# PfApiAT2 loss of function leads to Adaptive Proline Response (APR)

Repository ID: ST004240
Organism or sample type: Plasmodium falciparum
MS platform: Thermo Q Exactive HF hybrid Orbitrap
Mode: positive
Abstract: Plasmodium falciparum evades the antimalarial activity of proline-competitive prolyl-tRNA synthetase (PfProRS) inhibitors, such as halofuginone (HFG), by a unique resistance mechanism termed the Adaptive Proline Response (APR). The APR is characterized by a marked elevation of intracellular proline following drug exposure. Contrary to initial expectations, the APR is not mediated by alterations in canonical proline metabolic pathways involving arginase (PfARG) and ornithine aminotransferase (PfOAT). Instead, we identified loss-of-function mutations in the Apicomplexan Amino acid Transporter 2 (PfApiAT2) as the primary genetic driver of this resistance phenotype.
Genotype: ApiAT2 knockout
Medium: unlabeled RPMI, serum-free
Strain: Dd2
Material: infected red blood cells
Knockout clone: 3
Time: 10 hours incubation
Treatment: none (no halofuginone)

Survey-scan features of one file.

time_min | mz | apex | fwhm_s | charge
10.76 | 203.186 | 5.2e5 | 5 | -
10.76 | 347.228 | 3.3e5 | 5 | -
10.76 | 508.325 | 3.1e5 | 5 | 3
10.76 | 186.213 | 4.8e5 | 8 | -
10.78 | 146.160 | 1.8e6 | 5 | -
10.78 | 186.230 | 4.7e5 | 6 | -
10.80 | 289.158 | 1.0e6 | 5 | 2
10.80 | 619.018 | 7.1e5 | 4 | 3
10.80 | 202.191 | 2.8e5 | 5 | -
10.82 | 214.079 | 4.3e5 | 9 | -
10.83 | 130.142 | 1.4e6 | 2 | -
10.86 | 187.219 | 3.0e5 | 4 | -
10.87 | 146.160 | 1.1e6 | 2 | -
10.87 | 186.214 | 4.8e5 | 5 | -
10.88 | 186.213 | 5.7e5 | 14 | -
10.90 | 236.168 | 5.5e5 | 5 | 2
10.92 | 163.133 | 2.0e6 | 67 | -
10.92 | 75.100 | 6.9e5 | 40 | -
10.92 | 214.079 | 4.2e5 | 10 | -
10.92 | 89.060 | 2.7e5 | 65 | -
10.92 | 125.986 | 1.5e6 | 31 | -
10.92 | 102.128 | 1.4e6 | 6 | -
10.95 | 104.107 | 1.8e6 | 4 | -
10.95 | 261.087 | 3.9e5 | 1 | -
10.96 | 239.106 | 2.0e6 | 1 | -
10.96 | 118.086 | 1.8e6 | 6 | -
10.96 | 124.087 | 6.1e5 | 16 | -
10.96 | 147.076 | 4.3e5 | 1 | -
10.98 | 293.189 | 1.3e6 | 5 | 2
10.98 | 141.958 | 8.1e5 | 45 | -
10.98 | 186.213 | 5.6e5 | 19 | -
10.98 | 523.001 | 4.1e5 | 5 | 1
11.00 | 186.214 | 5.0e5 | 12 | -
11.01 | 123.594 | 1.1e6 | 4 | -
11.02 | 146.171 | 8.0e5 | 11 | -
11.03 | 217.088 | 3.7e5 | 17 | -
11.03 | 83.060 | 3.5e5 | 13 | -
11.04 | 187.218 | 3.0e5 | 13 | -
11.05 | 146.173 | 3.3e5 | 10 | -
11.07 | 186.230 | 5.5e5 | 19 | -
11.07 | 214.100 | 4.8e5 | 23 | -
11.08 | 104.107 | 2.6e6 | 1 | -
11.08 | 116.071 | 1.7e6 | 1 | -
11.08 | 130.086 | 2.9e5 | 2 | -
11.09 | 124.087 | 5.0e5 | 4 | -
11.10 | 118.086 | 1.6e6 | 6 | -
11.10 | 102.128 | 1.2e6 | 16 | -
11.11 | 184.062 | 5.3e5 | 6 | -
11.11 | 185.070 | 4.2e5 | 2 | -
11.12 | 205.154 | 4.9e5 | 7 | -
11.12 | 146.159 | 7.6e5 | 9 | -
11.13 | 184.063 | 1.3e6 | 5 | -
11.15 | 186.230 | 4.3e5 | 7 | -
11.15 | 75.093 | 3.0e5 | 2 | -
11.16 | 72.081 | 2.2e6 | 4 | -
11.16 | 104.107 | 9.4e5 | 2 | -
11.16 | 245.233 | 5.0e5 | 6 | -
11.16 | 184.065 | 2.1e6 | 3 | -
11.16 | 187.218 | 3.0e5 | 15 | -
11.18 | 216.093 | 2.6e5 | 6 | -
11.19 | 185.070 | 1.4e6 | 13 | -
11.19 | 146.160 | 4.5e5 | 4 | -
11.19 | 203.046 | 6.0e5 | 5 | -
11.19 | 214.079 | 4.8e5 | 22 | -
11.19 | 294.579 | 3.8e5 | 8 | -
11.19 | 215.089 | 3.7e5 | 153 | -
11.20 | 329.230 | 1.3e6 | 12 | -
11.20 | 243.644 | 4.0e5 | 5 | -
11.21 | 550.205 | 9.3e5 | 7 | 1
11.21 | 268.025 | 4.6e5 | 12 | -
11.21 | 86.096 | 3.5e5 | 3 | -
11.21 | 184.359 | 3.0e5 | 14 | -
11.21 | 262.050 | 2.8e5 | 15 | -
11.21 | 484.276 | 1.3e6 | 7 | 1
11.21 | 222.029 | 1.2e6 | 15 | -
11.21 | 146.981 | 8.3e5 | 12 | -
11.21 | 572.186 | 6.9e5 | 10 | -
11.21 | 125.000 | 6.8e5 | 11 | -
11.21 | 186.229 | 4.2e5 | 6 | -
11.21 | 537.676 | 3.3e5 | 5 | -
11.21 | 183.791 | 2.9e5 | 15 | -
11.22 | 104.107 | 1.6e6 | 5 | -
11.22 | 286.036 | 3.3e5 | 6 | -
11.22 | 405.094 | 3.2e5 | 11 | -
11.22 | 772.228 | 3.1e5 | 4 | -
11.23 | 86.096 | 3.3e5 | 4 | -
11.23 | 212.052 | 3.1e5 | 8 | -
11.23 | 386.112 | 2.7e5 | 6 | -
11.24 | 72.081 | 1.7e6 | 1 | -
11.24 | 772.028 | 3.1e5 | 5 | -
11.26 | 186.213 | 5.0e5 | 11 | -
11.26 | 771.828 | 3.5e5 | 5 | -
11.26 | 146.170 | 3.4e5 | 3 | -
11.26 | 104.107 | 1.3e6 | 2 | -
11.26 | 184.066 | 2.1e6 | 3 | -
11.26 | 186.230 | 4.2e5 | 6 | -
11.26 | 305.570 | 2.6e5 | 10 | -
11.27 | 72.081 | 1.8e6 | 3 | -
11.29 | 104.107 | 1.2e6 | 7 | -
11.29 | 86.096 | 2.8e5 | 4 | -
11.30 | 184.065 | 2.2e6 | 3 | -
11.30 | 228.037 | 7.5e5 | 16 | -
11.30 | 184.087 | 5.2e5 | 5 | -
11.30 | 298.187 | 4.2e5 | 3 | -
11.30 | 216.096 | 3.1e5 | 10 | -
11.32 | 146.159 | 5.3e5 | 3 | -
11.32 | 214.080 | 4.5e5 | 22 | -
11.32 | 146.173 | 2.8e5 | 4 | -
11.34 | 186.229 | 4.3e5 | 5 | -
11.34 | 72.081 | 1.7e6 | 3 | -
11.35 | 118.065 | 8.9e5 | 63 | -
11.35 | 184.065 | 1.4e6 | 6 | -
11.35 | 125.000 | 4.6e5 | 6 | -
11.35 | 239.106 | 5.0e5 | 5 | -
11.36 | 184.088 | 3.2e5 | 5 | -
11.36 | 146.159 | 5.1e5 | 12 | -
11.37 | 72.081 | 1.7e6 | 1 | 1
11.37 | 146.160 | 4.9e5 | 5 | -
11.37 | 186.214 | 4.6e5 | 4 | -
11.38 | 129.102 | 9.5e5 | 6 | -
11.38 | 102.128 | 1.1e6 | 4 | -
11.41 | 72.081 | 1.9e6 | 7 | -
11.41 | 125.986 | 1.4e6 | 48 | -
11.41 | 185.071 | 5.7e5 | 7 | -
11.41 | 186.230 | 4.6e5 | 7 | -
11.41 | 107.070 | 3.9e5 | 29 | -
11.41 | 290.207 | 3.6e5 | 3 | -
11.41 | 187.218 | 3.5e5 | 3 | -
11.41 | 249.184 | 2.9e5 | 5 | -
11.42 | 112.112 | 1.7e6 | 7 | -
11.42 | 189.149 | 3.3e5 | 4 | -
11.44 | 190.157 | 4.5e5 | 6 | -
11.45 | 186.213 | 5.5e5 | 6 | -
11.46 | 211.141 | 2.8e5 | 6 | -
11.47 | 130.086 | 1.4e6 | 6 | -
11.47 | 709.189 | 3.8e5 | 2 | -
11.47 | 187.218 | 2.8e5 | 7 | -
11.47 | 159.030 | 6.3e5 | 453 | -
11.47 | 214.079 | 4.5e5 | 20 | -
11.48 | 112.112 | 1.5e6 | 2 | -
11.48 | 591.326 | 3.0e5 | 3 | -
11.48 | 709.390 | 3.6e5 | 5 | -
11.48 | 552.351 | 3.2e5 | 2 | -
11.49 | 214.647 | 8.4e5 | 5 | -
11.49 | 146.159 | 4.6e5 | 4 | -
11.49 | 161.165 | 4.9e5 | 9 | -
11.50 | 112.112 | 1.5e6 | 2 | -
11.50 | 118.086 | 1.5e6 | 9 | -
11.50 | 124.087 | 4.6e5 | 7 | -
11.50 | 146.171 | 5.1e5 | 22 | -
11.52 | 146.159 | 4.5e5 | 4 | -
11.53 | 72.081 | 1.9e6 | 2 | -
11.53 | 84.960 | 5.0e5 | 7 | -
11.54 | 146.159 | 4.8e5 | 3 | -
11.54 | 112.112 | 1.4e6 | 1 | -
11.54 | 102.128 | 1.1e6 | 3 | -
11.56 | 72.081 | 1.8e6 | 2 | -
11.56 | 112.112 | 1.5e6 | 2 | -
11.58 | 146.159 | 4.5e5 | 3 | -
11.58 | 72.081 | 1.8e6 | 4 | -
11.58 | 184.066 | 3.6e5 | 2 | -
11.59 | 118.086 | 1.3e6 | 2 | -
11.59 | 186.213 | 5.9e5 | 13 | -
11.59 | 146.159 | 4.8e5 | 3 | -
11.62 | 252.163 | 2.5e6 | 5 | 2
11.62 | 184.067 | 3.5e5 | 4 | -
11.62 | 146.159 | 5.2e5 | 7 | -
11.63 | 124.087 | 4.5e5 | 10 | -
11.64 | 112.112 | 1.4e6 | 2 | -
11.67 | 112.112 | 1.5e6 | 1 | -
11.67 | 239.106 | 4.0e5 | 4 | -
11.67 | 102.128 | 1.2e6 | 4 | -
11.67 | 104.107 | 5.2e5 | 9 | -
11.68 | 72.081 | 1.8e6 | 4 | -
11.68 | 359.255 | 3.8e5 | 5 | -
11.68 | 229.154 | 3.1e5 | 5 | -
11.69 | 179.627 | 4.0e5 | 6 | -
11.70 | 112.112 | 1.4e6 | 3 | -
11.70 | 118.065 | 8.2e5 | 30 | -
11.71 | 72.081 | 1.6e6 | 1 | -
11.71 | 489.114 | 9.8e5 | 6 | -
11.71 | 216.096 | 2.9e5 | 12 | -
11.73 | 72.081 | 1.9e6 | 6 | -
11.73 | 112.112 | 1.4e6 | 2 | -
11.76 | 118.086 | 1.5e6 | 4 | -
11.77 | 112.112 | 1.2e6 | 1 | -
11.77 | 146.160 | 4.1e5 | 6 | -
11.78 | 118.086 | 1.4e6 | 1 | -
11.79 | 118.087 | 1.2e6 | 2 | -
11.79 | 146.159 | 4.4e5 | 4 | -
11.80 | 187.218 | 2.7e5 | 17 | -
11.80 | 163.133 | 1.9e6 | 6 | -
11.80 | 112.112 | 1.4e6 | 3 | -
11.80 | 102.128 | 1.1e6 | 5 | -
11.80 | 186.230 | 5.7e5 | 31 | -
11.80 | 107.070 | 4.6e5 | 69 | -
11.82 | 144.982 | 4.2e5 | 62 | -
11.84 | 186.213 | 5.6e5 | 13 | -
11.84 | 72.081 | 1.6e6 | 6 | -
11.85 | 163.133 | 1.9e6 | 7 | -
11.85 | 112.112 | 1.1e6 | 2 | -
11.85 | 146.171 | 4.1e5 | 7 | -
11.87 | 118.086 | 1.3e6 | 1 | -
11.87 | 102.128 | 1.1e6 | 2 | -
11.87 | 186.213 | 6.1e5 | 6 | -
11.87 | 214.079 | 5.3e5 | 51 | -
11.87 | 146.159 | 4.7e5 | 5 | -
11.89 | 118.086 | 1.4e6 | 2 | -
11.91 | 124.087 | 4.8e5 | 15 | 1
11.92 | 72.081 | 1.4e6 | 2 | -
11.92 | 125.986 | 1.0e6 | 4 | -
11.93 | 118.086 | 1.4e6 | 3 | -
11.94 | 102.128 | 1.2e6 | 2 | -
11.94 | 112.112 | 1.2e6 | 2 | -
11.94 | 187.219 | 2.6e5 | 3 | -
11.94 | 186.213 | 5.6e5 | 6 | -
11.96 | 370.252 | 8.2e5 | 6 | -
11.96 | 186.230 | 5.2e5 | 6 | -
11.96 | 146.171 | 4.1e5 | 6 | -
11.96 | 112.112 | 1.1e6 | 5 | -
11.96 | 146.160 | 4.4e5 | 4 | -
11.97 | 185.630 | 1.8e6 | 3 | -
11.99 | 72.081 | 1.5e6 | 5 | -
11.99 | 146.159 | 3.7e5 | 10 | -
12.04 | 344.065 | 4.1e5 | 7 | 1
12.04 | 124.087 | 4.1e5 | 4 | -
12.05 | 473.119 | 1.5e6 | 7 | 1
12.05 | 112.112 | 1.1e6 | 2 | -
12.05 | 112.051 | 3.6e5 | 7 | -
12.07 | 125.986 | 1.0e6 | 3 | -
12.07 | 146.159 | 4.0e5 | 5 | -
12.07 | 187.218 | 2.9e5 | 6 | -
12.08 | 112.112 | 1.1e6 | 3 | -
12.11 | 125.986 | 1.2e6 | 1 | -
12.12 | 72.081 | 1.4e6 | 5 | -
12.12 | 102.128 | 1.1e6 | 5 | -
12.12 | 186.213 | 5.4e5 | 11 | -
12.12 | 163.133 | 2.0e6 | 20 | -
12.12 | 112.112 | 1.1e6 | 2 | -
12.12 | 83.060 | 3.7e5 | 125 | -
12.12 | 203.219 | 2.6e5 | 58 | -
12.13 | 705.546 | 3.6e5 | 4 | 3
12.14 | 118.086 | 1.4e6 | 10 | -
12.14 | 112.112 | 1.1e6 | 3 | -
12.15 | 72.081 | 1.2e6 | 1 | -
12.16 | 102.128 | 1.0e6 | 1 | -
12.16 | 186.214 | 5.2e5 | 8 | -
12.17 | 72.081 | 1.3e6 | 2 | -
12.17 | 125.986 | 9.5e5 | 1 | 1
12.17 | 146.159 | 3.5e5 | 10 | -
12.20 | 125.986 | 1.1e6 | 7 | -
12.20 | 146.171 | 3.9e5 | 28 | -
12.21 | 102.128 | 1.1e6 | 4 | -
12.21 | 124.087 | 4.5e5 | 18 | -
12.21 | 186.213 | 5.1e5 | 6 | -
12.24 | 112.112 | 1.0e6 | 2 | -
12.25 | 102.128 | 1.2e6 | 1 | -
12.26 | 112.112 | 1.0e6 | 1 | -
12.26 | 75.100 | 6.3e5 | 5 | -
12.28 | 72.081 | 1.2e6 | 1 | -
12.29 | 102.128 | 1.1e6 | 2 | -
12.29 | 112.112 | 1.0e6 | 2 | -
12.30 | 146.159 | 3.6e5 | 2 | -
12.30 | 187.218 | 2.7e5 | 3 | -
12.32 | 125.986 | 1.1e6 | 2 | -
12.32 | 186.214 | 5.6e5 | 9 | -
12.33 | 102.128 | 1.1e6 | 1 | -
12.33 | 131.118 | 2.9e5 | 10 | -
12.36 | 102.128 | 1.1e6 | 2 | -
12.37 | 84.960 | 4.3e5 | 4 | -
12.38 | 89.060 | 2.7e5 | 61 | -
12.39 | 112.112 | 1.1e6 | 7 | -
12.39 | 118.065 | 8.5e5 | 20 | -
12.39 | 146.159 | 3.8e5 | 5 | -
12.39 | 187.218 | 2.9e5 | 5 | -
12.39 | 163.133 | 2.3e6 | 39 | -
12.39 | 196.169 | 1.7e6 | 379 | -
12.39 | 72.081 | 1.5e6 | 10 | -
12.39 | 125.986 | 1.1e6 | 14 | -
12.39 | 186.213 | 6.3e5 | 6 | -
12.39 | 144.982 | 4.7e5 | 24 | -
12.40 | 118.087 | 1.2e6 | 2 | -
12.41 | 187.219 | 2.8e5 | 6 | -
12.42 | 186.214 | 5.6e5 | 7 | -
12.42 | 146.159 | 3.4e5 | 6 | -
12.44 | 112.112 | 9.2e5 | 1 | -
12.45 | 146.159 | 3.2e5 | 6 | -
12.45 | 146.170 | 4.1e5 | 19 | -
12.46 | 102.128 | 1.1e6 | 3 | -
12.46 | 112.112 | 9.9e5 | 1 | -
12.46 | 186.230 | 6.8e5 | 50 | -
12.47 | 186.213 | 5.1e5 | 3 | -
12.47 | 72.081 | 1.2e6 | 3 | -
12.47 | 124.087 | 4.1e5 | 5 | -
12.47 | 146.160 | 3.0e5 | 1 | -
12.50 | 146.171 | 3.3e5 | 16 | -
12.52 | 186.213 | 5.7e5 | 6 | -
12.52 | 146.160 | 3.1e5 | 2 | -
12.54 | 72.081 | 1.3e6 | 4 | -
12.54 | 102.128 | 1.1e6 | 5 | -
12.54 | 124.087 | 4.1e5 | 4 | -
12.56 | 102.128 | 1.1e6 | 3 | -
12.57 | 131.162 | 6.5e5 | 84 | -
12.57 | 118.086 | 1.3e6 | 5 | -
12.57 | 72.081 | 1.2e6 | 3 | -
12.58 | 187.218 | 2.8e5 | 5 | -
12.58 | 112.112 | 1.1e6 | 4 | -
12.58 | 186.213 | 5.8e5 | 6 | -
12.58 | 124.087 | 4.3e5 | 5 | -
12.58 | 146.159 | 3.6e5 | 19 | -
12.59 | 118.065 | 7.1e5 | 11 | -
12.62 | 214.080 | 5.1e5 | 42 | -
12.62 | 215.089 | 3.7e5 | 54 | -
12.64 | 72.081 | 1.2e6 | 3 | -
12.64 | 102.128 | 1.1e6 | 5 | -
12.64 | 112.112 | 9.5e5 | 4 | -
12.64 | 84.960 | 4.5e5 | 24 | -
12.64 | 125.986 | 9.8e5 | 4 | -
12.64 | 89.060 | 2.6e5 | 44 | -
12.66 | 72.081 | 1.0e6 | 1 | -
12.66 | 216.095 | 2.7e5 | 20 | -
12.67 | 186.213 | 5.0e5 | 5 | -
12.70 | 102.128 | 1.0e6 | 2 | -
12.70 | 112.112 | 8.9e5 | 4 | -
12.70 | 186.214 | 5.5e5 | 8 | -
12.71 | 124.087 | 3.8e5 | 5 | -
12.71 | 146.160 | 3.2e5 | 11 | -
12.71 | 187.218 | 2.8e5 | 5 | 1
12.73 | 72.081 | 1.1e6 | 2 | -
12.73 | 125.986 | 1.1e6 | 25 | 1
12.73 | 102.128 | 9.9e5 | 3 | -
12.73 | 112.112 | 9.0e5 | 2 | -
12.74 | 215.089 | 3.7e5 | 13 | -
12.74 | 212.074 | 3.2e5 | 169 | -
12.74 | 146.171 | 3.0e5 | 6 | -
12.76 | 214.081 | 5.0e5 | 38 | -
12.77 | 72.081 | 1.2e6 | 4 | -
12.77 | 760.422 | 9.4e5 | 4 | -
12.77 | 186.213 | 5.3e5 | 11 | -
12.78 | 760.311 | 5.6e5 | 5 | 3
12.78 | 186.214 | 5.7e5 | 3 | -
12.78 | 760.199 | 4.2e5 | 4 | 3
12.78 | 124.087 | 3.8e5 | 10 | -
12.78 | 102.128 | 8.9e5 | 1 | -
12.79 | 684.380 | 2.8e5 | 3 | -
12.79 | 104.107 | 5.9e5 | 1 | -
12.79 | 760.756 | 5.3e5 | 7 | -
12.79 | 684.581 | 3.7e5 | 4 | -
12.80 | 112.112 | 6.9e5 | 2 | -
12.80 | 684.480 | 3.9e5 | 6 | -
12.80 | 684.681 | 3.0e5 | 4 | -
12.82 | 72.081 | 1.0e6 | 1 | -
12.82 | 118.086 | 1.0e6 | 1 | -
12.82 | 760.867 | 2.6e5 | 3 | -
12.83 | 102.128 | 9.6e5 | 3 | -
12.85 | 84.960 | 4.9e5 | 17 | -
12.86 | 146.170 | 2.6e5 | 21 | -
12.86 | 118.086 | 1.2e6 | 3 | -
12.87 | 102.128 | 9.6e5 | 4 | -
12.88 | 146.159 | 2.8e5 | 5 | -
12.89 | 141.958 | 7.7e5 | 40 | -
12.91 | 187.218 | 2.7e5 | 3 | 1
12.91 | 186.213 | 5.0e5 | 4 | -
12.91 | 72.081 | 1.1e6 | 6 | -
12.91 | 216.094 | 2.7e5 | 24 | 1
12.92 | 187.218 | 2.6e5 | 2 | -
12.93 | 163.133 | 1.8e6 | 3 | -
12.93 | 200.201 | 2.7e5 | 149 | -
12.95 | 186.214 | 5.2e5 | 5 | -
12.96 | 72.081 | 1.1e6 | 3 | -
12.96 | 215.089 | 3.5e5 | 5 | -
12.97 | 186.213 | 5.2e5 | 7 | -
12.98 | 112.112 | 7.7e5 | 1 | -
12.99 | 72.081 | 1.2e6 | 2 | -
12.99 | 118.086 | 1.2e6 | 7 | -
12.99 | 118.065 | 7.9e5 | 13 | -
12.99 | 107.070 | 4.4e5 | 65 | -
13.02 | 72.081 | 1.0e6 | 2 | -
13.02 | 102.128 | 1.0e6 | 7 | -
13.02 | 187.219 | 2.8e5 | 4 | -
13.02 | 146.159 | 2.8e5 | 3 | -
13.03 | 146.159 | 2.7e5 | 10 | -
13.04 | 118.065 | 6.3e5 | 2 | -
13.04 | 118.086 | 1.1e6 | 2 | -
13.06 | 186.214 | 4.4e5 | 6 | -
13.07 | 118.086 | 1.1e6 | 1 | -
13.07 | 72.081 | 1.1e6 | 5 | -
13.07 | 125.986 | 9.2e5 | 3 | -
13.07 | 146.171 | 3.0e5 | 19 | -
13.07 | 187.218 | 2.6e5 | 3 | -
13.08 | 112.112 | 7.7e5 | 2 | -
13.09 | 118.086 | 1.2e6 | 9 | -
13.09 | 84.960 | 3.9e5 | 3 | -
13.09 | 163.133 | 2.2e6 | 46 | -
13.10 | 102.128 | 9.4e5 | 1 | -
13.11 | 112.112 | 8.4e5 | 4 | -
13.11 | 187.218 | 2.7e5 | 3 | -
13.11 | 125.986 | 8.9e5 | 1 | -
13.11 | 118.065 | 7.2e5 | 10 | -
13.13 | 72.081 | 1.0e6 | 4 | -
